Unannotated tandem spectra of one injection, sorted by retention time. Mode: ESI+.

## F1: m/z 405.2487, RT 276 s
Tall [>50%]: m/z 271.135	387.230
Medium [10-50%]: m/z 119.906	166.962	189.121	245.135	247.163	259.214	294.219	361.232

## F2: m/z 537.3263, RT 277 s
Tall [>50%]: m/z 124.087	133.085	177.115	535.328
Medium [10-50%]: m/z 89.061	212.128	235.132	279.201	297.101	457.351

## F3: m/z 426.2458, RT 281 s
Tall [>50%]: m/z 426.249
Medium [10-50%]: m/z 133.081	144.073	149.103	185.040	210.106	235.118	287.166	288.917	410.232

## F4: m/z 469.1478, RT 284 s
Tall [>50%]: m/z 469.146
Medium [10-50%]: m/z 105.068	175.794	216.968	228.138	261.999	331.992	362.272	395.297	433.216

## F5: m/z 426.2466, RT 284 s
Tall [>50%]: m/z 426.246
Medium [10-50%]: m/z 127.116	147.121	195.106	197.113	240.234	297.173	366.278	393.284	399.254

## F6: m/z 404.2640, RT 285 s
Tall [>50%]: m/z 188.128
Medium [10-50%]: m/z 206.138	386.258	404.262
Short [<10%]: m/z 109.028	133.072	170.150	189.130	228.158	255.168

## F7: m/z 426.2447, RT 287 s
Tall [>50%]: m/z 426.244
Medium [10-50%]: m/z 81.066	101.062	125.056	221.078	327.693	357.234	362.283	387.033	393.249

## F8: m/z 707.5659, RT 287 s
Tall [>50%]: m/z 124.082	146.102	177.115	252.167	273.702	293.133	362.215	365.276	403.250	705.340

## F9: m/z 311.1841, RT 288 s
Tall [>50%]: m/z 119.880	229.197	261.305	311.182
Medium [10-50%]: m/z 107.085	121.071	131.091	149.191	195.145	309.199

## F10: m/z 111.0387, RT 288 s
Tall [>50%]: m/z 87.005	88.023	99.019	111.038

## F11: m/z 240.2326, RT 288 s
Tall [>50%]: m/z 240.232
Medium [10-50%]: m/z 181.100
Short [<10%]: m/z 109.026	123.120	170.999	200.201	203.146	205.120	222.054	224.171

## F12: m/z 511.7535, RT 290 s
Tall [>50%]: m/z 124.082	177.106	212.143	215.057	221.139	492.277
Medium [10-50%]: m/z 199.091	203.143	305.156	339.987

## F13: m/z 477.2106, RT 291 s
Tall [>50%]: m/z 89.062	133.086	155.102	159.105	163.083	188.130	219.140	285.148	300.196	475.319

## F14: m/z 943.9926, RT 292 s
Tall [>50%]: m/z 943.990
Medium [10-50%]: m/z 128.954	256.223	312.679	315.193	321.115	373.973	395.238	423.369	844.458

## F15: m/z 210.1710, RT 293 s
Tall [>50%]: m/z 105.035
Medium [10-50%]: m/z 93.075	123.081	149.067	165.131	175.096	193.093	195.120

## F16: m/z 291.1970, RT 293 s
Tall [>50%]: m/z 273.185	274.197
Medium [10-50%]: m/z 107.067	121.064	162.138	213.189	227.286	247.010	254.943	272.164

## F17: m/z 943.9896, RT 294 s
Tall [>50%]: m/z 943.990
Medium [10-50%]: m/z 117.090	178.060	344.156	385.767	441.364	452.277	562.347	620.133	746.986

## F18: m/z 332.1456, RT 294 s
Tall [>50%]: m/z 149.059
Medium [10-50%]: m/z 105.032	109.098	117.054	150.008	150.076	220.174	249.217	316.200	316.280

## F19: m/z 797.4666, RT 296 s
Tall [>50%]: m/z 177.035	203.182	315.263	410.005	423.361	441.372
Medium [10-50%]: m/z 203.129	221.142	347.821	441.991

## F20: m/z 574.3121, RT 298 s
Tall [>50%]: m/z 89.056	114.071	177.112	212.911	221.137	295.199	354.246	397.082	474.325	497.602

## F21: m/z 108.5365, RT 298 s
Tall [>50%]: m/z 98.511

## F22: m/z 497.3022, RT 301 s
Tall [>50%]: m/z 102.064	131.069	167.116	205.117	220.865	229.136	283.081	311.043	348.949	495.313

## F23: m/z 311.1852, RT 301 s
Tall [>50%]: m/z 101.023	209.119	237.112	293.208	294.174	311.188
Medium [10-50%]: m/z 96.919	167.107	191.106	228.917

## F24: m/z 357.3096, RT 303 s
Tall [>50%]: m/z 254.250
Medium [10-50%]: m/z 104.072	163.088	201.096	249.195	255.247	287.123	322.274	322.299	357.308

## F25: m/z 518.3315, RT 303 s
Tall [>50%]: m/z 164.164	188.140	206.129	235.133	277.218	363.108	457.310	471.242	502.352	507.485

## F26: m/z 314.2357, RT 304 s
Tall [>50%]: m/z 78.048	130.144	143.106	151.147	279.194	283.141	297.214	312.134
Medium [10-50%]: m/z 183.104	189.161

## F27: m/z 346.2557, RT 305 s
Tall [>50%]: m/z 83.050	99.086	113.096	123.083	168.040	177.088	255.187	288.202	327.189	327.243

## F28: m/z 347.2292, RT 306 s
Tall [>50%]: m/z 347.228
Medium [10-50%]: m/z 87.048	130.971	149.094	149.130	161.063	169.805	183.079	313.202	331.294

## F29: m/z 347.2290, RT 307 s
Tall [>50%]: m/z 133.109	347.229
Medium [10-50%]: m/z 89.960	180.111	207.140	215.131	218.143	230.239	287.195	329.277

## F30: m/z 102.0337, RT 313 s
Tall [>50%]: m/z 90.530	99.535

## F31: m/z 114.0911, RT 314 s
Tall [>50%]: m/z 114.093
Medium [10-50%]: m/z 79.054	94.637	96.081	111.304

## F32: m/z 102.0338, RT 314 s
Tall [>50%]: m/z 79.016	88.024
Medium [10-50%]: m/z 91.029	97.029	100.030

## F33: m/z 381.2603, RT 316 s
Tall [>50%]: m/z 381.256
Medium [10-50%]: m/z 93.071	95.086	125.058	191.183	239.981	287.939	327.239	331.203	344.250

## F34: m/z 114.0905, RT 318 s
Tall [>50%]: m/z 114.091
Medium [10-50%]: m/z 97.066

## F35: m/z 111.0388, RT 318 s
Tall [>50%]: m/z 98.512
Medium [10-50%]: m/z 81.521	85.630	88.025	90.529	99.017	99.531	107.023	108.521
Short [<10%]: m/z 101.349

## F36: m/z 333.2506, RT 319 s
Tall [>50%]: m/z 149.058	297.250
Medium [10-50%]: m/z 85.083	121.104	137.092	159.111	187.150	190.118	204.141	255.206

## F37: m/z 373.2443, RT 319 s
Tall [>50%]: m/z 268.265
Medium [10-50%]: m/z 268.312	269.263
Short [<10%]: m/z 82.041	179.072	241.106	270.272	313.206	314.259	371.323

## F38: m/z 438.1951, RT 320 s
Tall [>50%]: m/z 438.196
Medium [10-50%]: m/z 205.199	268.266	289.225	302.187	303.131	330.871	338.303	425.189	427.282

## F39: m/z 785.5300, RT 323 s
Tall [>50%]: m/z 268.262	371.324	393.302
Medium [10-50%]: m/z 177.112	229.835	341.080	417.258	427.287	437.194	438.199

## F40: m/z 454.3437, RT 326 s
Tall [>50%]: m/z 454.343
Medium [10-50%]: m/z 123.076	140.075	187.118	222.104	294.179	376.040	381.321	397.292	401.308

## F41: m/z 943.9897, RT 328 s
Tall [>50%]: m/z 943.993
Medium [10-50%]: m/z 136.072	321.179	325.225	339.247	357.862	407.127	551.323	794.465	832.474

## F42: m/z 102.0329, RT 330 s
Tall [>50%]: m/z 79.020	88.025	97.031
Medium [10-50%]: m/z 90.529	96.296	99.531	99.694

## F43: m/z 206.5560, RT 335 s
Tall [>50%]: m/z 105.033	204.052
Medium [10-50%]: m/z 106.045	125.080	173.113	178.999	186.037	195.053	196.046	197.008

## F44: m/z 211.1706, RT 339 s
Tall [>50%]: m/z 80.949	99.950	135.116	153.018	175.099	176.097	195.120
Medium [10-50%]: m/z 95.084	107.961

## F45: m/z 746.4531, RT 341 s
Tall [>50%]: m/z 85.027	108.058	145.048	163.061	168.107	221.140	326.129	355.148	414.290	543.078

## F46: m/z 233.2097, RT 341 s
Tall [>50%]: m/z 81.924	96.091	125.036	133.063	200.142	210.960	216.148	217.199

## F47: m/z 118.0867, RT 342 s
Tall [>50%]: m/z 118.085
Short [<10%]: m/z 106.783

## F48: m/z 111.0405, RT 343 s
Tall [>50%]: m/z 79.017	97.029	99.014	100.033	111.038
Medium [10-50%]: m/z 79.036	87.008	88.027

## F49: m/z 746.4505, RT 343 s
Tall [>50%]: m/z 145.050	163.061	325.117
Medium [10-50%]: m/z 85.033	91.036	99.048	222.170	247.169	300.152	405.322

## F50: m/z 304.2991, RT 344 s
Tall [>50%]: m/z 83.877	91.063	113.061	125.058	212.233	223.199
Medium [10-50%]: m/z 136.112	273.189	287.224	302.236

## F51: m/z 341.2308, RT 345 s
Tall [>50%]: m/z 106.047	227.053	245.073	339.254
Medium [10-50%]: m/z 97.103	195.159	249.214	326.233	339.196	341.234

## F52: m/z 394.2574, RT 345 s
Tall [>50%]: m/z 105.068	150.027	161.096	297.232	347.191
Medium [10-50%]: m/z 103.075	109.100	140.069	355.159	359.217

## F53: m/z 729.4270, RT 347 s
Tall [>50%]: m/z 85.027	243.166	297.149	326.154	341.279	367.181	453.258	503.339	565.284
Medium [10-50%]: m/z 99.048

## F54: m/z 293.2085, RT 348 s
Tall [>50%]: m/z 293.213
Medium [10-50%]: m/z 123.120	160.066	179.110	193.159	233.050	253.181	257.208	275.197	275.256

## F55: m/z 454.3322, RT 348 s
Tall [>50%]: m/z 199.169
Medium [10-50%]: m/z 101.062	113.060	188.128	200.180	207.146	438.308	439.313	451.816	454.334

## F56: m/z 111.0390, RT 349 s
Tall [>50%]: m/z 98.513
Medium [10-50%]: m/z 74.907	87.004	100.030	108.546

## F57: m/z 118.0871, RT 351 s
Tall [>50%]: m/z 118.088
Medium [10-50%]: m/z 89.538	100.080

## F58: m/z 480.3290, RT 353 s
Tall [>50%]: m/z 480.331
Medium [10-50%]: m/z 105.076	133.081	251.012	267.124	385.294	387.259	436.769	463.356	477.260

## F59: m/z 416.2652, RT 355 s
Tall [>50%]: m/z 319.283
Medium [10-50%]: m/z 103.050	123.041	151.097	177.064	223.166	231.045	291.084	320.289	357.271

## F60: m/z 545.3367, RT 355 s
Tall [>50%]: m/z 96.093	159.049	167.134	183.095	187.136	249.173	283.168	333.264	336.739	411.103

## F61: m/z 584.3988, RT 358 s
Tall [>50%]: m/z 145.051	163.059
Medium [10-50%]: m/z 85.028	97.033	127.037	325.116	338.113	405.322	406.320	584.407

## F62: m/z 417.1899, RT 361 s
Tall [>50%]: m/z 113.132	147.127	151.096	175.112	177.109	191.109	231.166	319.286	373.166	415.303

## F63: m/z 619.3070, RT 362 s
Tall [>50%]: m/z 619.307
Medium [10-50%]: m/z 102.068	146.092	154.099	169.080	336.229	373.101	552.776	561.852	565.274

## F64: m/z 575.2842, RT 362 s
Tall [>50%]: m/z 575.283
Medium [10-50%]: m/z 131.071	135.040	163.113	177.113	221.145	261.141	455.340	456.331	463.853

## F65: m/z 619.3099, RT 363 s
Tall [>50%]: m/z 619.307
Medium [10-50%]: m/z 160.121	221.133	243.147	331.232	384.241	411.269	460.272	499.355	617.325

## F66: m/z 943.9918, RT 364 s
Tall [>50%]: m/z 123.083	199.125	261.214	325.106	406.113	413.206	575.290	665.240	943.991
Medium [10-50%]: m/z 162.122

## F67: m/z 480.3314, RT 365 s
Tall [>50%]: m/z 188.125	480.328
Medium [10-50%]: m/z 99.052	177.114	178.116	272.062	315.045	390.215	423.264	478.316

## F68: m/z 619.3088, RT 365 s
Tall [>50%]: m/z 619.309
Medium [10-50%]: m/z 134.090	221.137	324.211	489.533	542.458
Short [<10%]: m/z 113.064	190.839	261.179	599.510

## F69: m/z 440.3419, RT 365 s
Tall [>50%]: m/z 115.077	119.088	133.086	175.012	185.081	273.156	284.174	319.222	423.332	424.335

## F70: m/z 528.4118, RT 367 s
Tall [>50%]: m/z 89.060	127.114	133.086	140.067	204.138	217.146	371.220	397.138	452.408	528.416

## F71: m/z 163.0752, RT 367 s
Tall [>50%]: m/z 105.034	163.077
Medium [10-50%]: m/z 84.960	106.038	119.084	120.999	127.071

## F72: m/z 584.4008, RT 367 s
Tall [>50%]: m/z 109.030	127.040	143.106	145.053	163.057	166.105	325.119
Medium [10-50%]: m/z 101.064	153.059	511.151

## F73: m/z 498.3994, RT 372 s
Tall [>50%]: m/z 236.153	498.392
Medium [10-50%]: m/z 122.105	130.049	131.887	140.064	209.122	239.143	381.309	482.398

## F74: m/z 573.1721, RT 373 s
Tall [>50%]: m/z 573.170
Short [<10%]: m/z 89.061	95.084	109.102	199.131	221.128	227.172	346.202	451.140	570.890

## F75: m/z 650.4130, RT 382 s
Tall [>50%]: m/z 133.085	570.457	571.458
Medium [10-50%]: m/z 135.086	228.171	240.245	366.137	411.749	553.421	644.087

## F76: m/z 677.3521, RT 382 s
Tall [>50%]: m/z 677.352
Medium [10-50%]: m/z 365.133	557.399	577.427
Short [<10%]: m/z 89.065	204.050	300.190	351.181	531.270	575.425

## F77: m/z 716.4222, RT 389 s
Tall [>50%]: m/z 619.438
Medium [10-50%]: m/z 111.115	146.089	221.134	534.252	554.797	618.486	619.552	620.441
Short [<10%]: m/z 254.137

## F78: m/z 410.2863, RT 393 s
Tall [>50%]: m/z 410.287
Medium [10-50%]: m/z 89.057	143.104	146.101	177.109	311.253	341.054	353.411	355.252	392.277

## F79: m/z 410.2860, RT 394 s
Tall [>50%]: m/z 410.291
Medium [10-50%]: m/z 95.087	111.075	124.113	127.145	162.092	240.156	307.267	313.259	323.939

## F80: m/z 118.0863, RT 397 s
Tall [>50%]: m/z 118.085
Medium [10-50%]: m/z 99.129

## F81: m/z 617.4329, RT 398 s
Tall [>50%]: m/z 124.086	177.115	608.919	609.416	614.480	617.432
Medium [10-50%]: m/z 145.099	276.150	451.786	615.491

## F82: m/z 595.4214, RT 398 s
Tall [>50%]: m/z 595.417
Medium [10-50%]: m/z 105.036	163.059	255.231	283.218	313.744	317.729	337.250	562.380	586.906

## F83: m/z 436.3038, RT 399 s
Tall [>50%]: m/z 436.303
Medium [10-50%]: m/z 210.110	355.281
Short [<10%]: m/z 161.099	269.178	356.284	378.194	392.866	394.262	421.334

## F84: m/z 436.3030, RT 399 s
Tall [>50%]: m/z 355.282	436.304
Medium [10-50%]: m/z 97.035	127.039	146.060	153.093	210.106	271.126	356.281	421.363

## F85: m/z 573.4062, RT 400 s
Tall [>50%]: m/z 133.085	146.094	176.063	195.137	414.278	433.265	565.901	570.456	571.459	573.411

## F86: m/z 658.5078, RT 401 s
Tall [>50%]: m/z 658.501
Medium [10-50%]: m/z 102.070	124.078	146.093	164.110	212.140	218.149	305.146	374.215	385.180

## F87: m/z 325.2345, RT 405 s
Tall [>50%]: m/z 99.044	155.177	161.094	212.125	282.179	289.161	305.243	305.684	307.260	323.263

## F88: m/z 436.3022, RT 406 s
Tall [>50%]: m/z 436.303
Medium [10-50%]: m/z 421.346
Short [<10%]: m/z 127.145	163.146	177.106	210.107	241.220	309.121	330.682	414.820

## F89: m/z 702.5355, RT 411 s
Tall [>50%]: m/z 702.536
Medium [10-50%]: m/z 117.090	133.086	134.089	137.064	327.811	379.684	485.911	633.310	685.513

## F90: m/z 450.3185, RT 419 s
Tall [>50%]: m/z 450.320
Medium [10-50%]: m/z 98.032	317.197
Short [<10%]: m/z 83.025	114.096	115.966	119.084	139.148	148.015	205.125

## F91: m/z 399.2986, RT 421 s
Tall [>50%]: m/z 339.264
Medium [10-50%]: m/z 206.134	289.262	315.182	340.276	340.302	341.272	347.120	348.269	397.281

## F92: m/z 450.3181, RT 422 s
Tall [>50%]: m/z 450.318
Medium [10-50%]: m/z 369.297
Short [<10%]: m/z 114.094	227.121	232.122	341.227	370.302	375.785	420.141	432.313

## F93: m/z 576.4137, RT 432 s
Tall [>50%]: m/z 496.418	576.415
Medium [10-50%]: m/z 95.088	133.085	303.228	397.347	479.390	480.403	497.427	574.388

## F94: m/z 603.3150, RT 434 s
Tall [>50%]: m/z 117.088	124.079	141.165	483.383	603.312	603.317
Medium [10-50%]: m/z 162.127	420.153	438.321	601.467

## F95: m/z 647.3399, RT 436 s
Tall [>50%]: m/z 647.346
Medium [10-50%]: m/z 153.099	285.179	337.101	347.261	439.241	630.473	631.426	643.956	645.398

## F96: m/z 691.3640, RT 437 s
Tall [>50%]: m/z 691.366
Medium [10-50%]: m/z 124.078	207.132	217.117	243.160	325.175	529.873	558.258	571.410	615.729

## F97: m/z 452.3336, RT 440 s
Tall [>50%]: m/z 452.336
Medium [10-50%]: m/z 89.059	140.067	152.028	210.111	255.133	283.222	325.078	371.248	450.389

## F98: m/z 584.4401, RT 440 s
Tall [>50%]: m/z 584.437
Medium [10-50%]: m/z 133.084	177.112	248.164	264.182	284.230	299.102	321.279	415.781	443.969

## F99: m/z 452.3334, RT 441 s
Tall [>50%]: m/z 452.335
Medium [10-50%]: m/z 189.146
Short [<10%]: m/z 170.041	188.128	189.127	246.157	408.352	411.092	433.336	446.840

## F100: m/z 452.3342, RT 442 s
Tall [>50%]: m/z 452.332
Medium [10-50%]: m/z 85.026	89.063	135.116	159.117	188.903	236.902	265.165	340.225	438.841

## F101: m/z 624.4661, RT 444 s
Tall [>50%]: m/z 281.248	313.176	333.146
Medium [10-50%]: m/z 133.086	165.187	333.247	334.150	337.109	607.433	624.470

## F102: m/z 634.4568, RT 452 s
Tall [>50%]: m/z 634.455
Medium [10-50%]: m/z 133.088	161.041	188.125	299.184	326.190	351.206	354.979	631.430	632.925

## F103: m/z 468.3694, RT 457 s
Tall [>50%]: m/z 188.127
Medium [10-50%]: m/z 91.053	155.098	158.120	169.119	171.082	314.749	335.173	430.254	468.372

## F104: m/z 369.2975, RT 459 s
Tall [>50%]: m/z 100.080	367.290
Medium [10-50%]: m/z 101.058	117.067	168.148	237.073	254.895	288.188	305.246	353.729

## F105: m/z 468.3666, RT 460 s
Tall [>50%]: m/z 188.129
Medium [10-50%]: m/z 206.135	466.352	468.366
Short [<10%]: m/z 91.918	151.071	170.114	191.142	327.718	371.168

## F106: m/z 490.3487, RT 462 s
Tall [>50%]: m/z 490.351
Medium [10-50%]: m/z 151.113	251.046	293.184	298.164	363.170	419.239	475.295
Short [<10%]: m/z 149.096	457.347

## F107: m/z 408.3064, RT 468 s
Tall [>50%]: m/z 250.179	406.293
Medium [10-50%]: m/z 178.119	193.142	221.174	222.181	236.163	250.229	251.178	266.169

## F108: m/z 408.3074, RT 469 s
Tall [>50%]: m/z 151.088	167.075	236.164	248.164	250.176	266.171	406.290
Medium [10-50%]: m/z 185.135	220.171	283.255

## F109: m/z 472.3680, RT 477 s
Tall [>50%]: m/z 188.129	472.368
Medium [10-50%]: m/z 143.106	153.109	170.119	189.134	206.138	252.192	255.203	470.384

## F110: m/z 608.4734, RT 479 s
Tall [>50%]: m/z 309.279
Medium [10-50%]: m/z 96.077	140.068	141.069	177.115	310.282	327.227	492.365	592.446	608.473

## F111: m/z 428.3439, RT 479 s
Tall [>50%]: m/z 428.344
Medium [10-50%]: m/z 80.063	80.950	95.086	107.087	153.102	175.146	242.853	296.687	354.145

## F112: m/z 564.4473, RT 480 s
Tall [>50%]: m/z 309.279
Medium [10-50%]: m/z 265.249	283.262	310.283	547.413	564.444
Short [<10%]: m/z 93.069	247.244	295.349	306.989

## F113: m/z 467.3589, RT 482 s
Tall [>50%]: m/z 188.128
Medium [10-50%]: m/z 206.137	407.330	421.357	467.356
Short [<10%]: m/z 151.101	165.169	235.185	275.065	293.160

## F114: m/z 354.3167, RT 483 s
Tall [>50%]: m/z 90.977	331.303	354.321
Medium [10-50%]: m/z 75.977	109.098	112.058	129.071	245.073	339.217	339.291

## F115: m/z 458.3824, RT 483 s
Tall [>50%]: m/z 188.128	458.385
Medium [10-50%]: m/z 175.133	189.132	206.136	207.142
Short [<10%]: m/z 215.182	282.894	309.281	387.119

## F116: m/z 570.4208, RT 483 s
Tall [>50%]: m/z 89.059	113.073	177.114	184.886	207.220	291.186	379.278	422.337	487.270	537.013

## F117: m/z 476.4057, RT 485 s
Tall [>50%]: m/z 111.117	121.099	135.114	145.048	149.171	161.129	163.065	173.132	413.296
Medium [10-50%]: m/z 165.138

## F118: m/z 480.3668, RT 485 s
Tall [>50%]: m/z 480.366
Short [<10%]: m/z 99.042	145.049	163.062	180.085	180.830	210.110	230.115	307.090	462.352

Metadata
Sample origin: Homo sapiens
Mass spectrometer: maXis
Run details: material: skin swab, Face; method: C18 positive ESI, maXis Q-TOF; treatment: common beauty products applied; clinical group: healthy; time: week 5.5
Data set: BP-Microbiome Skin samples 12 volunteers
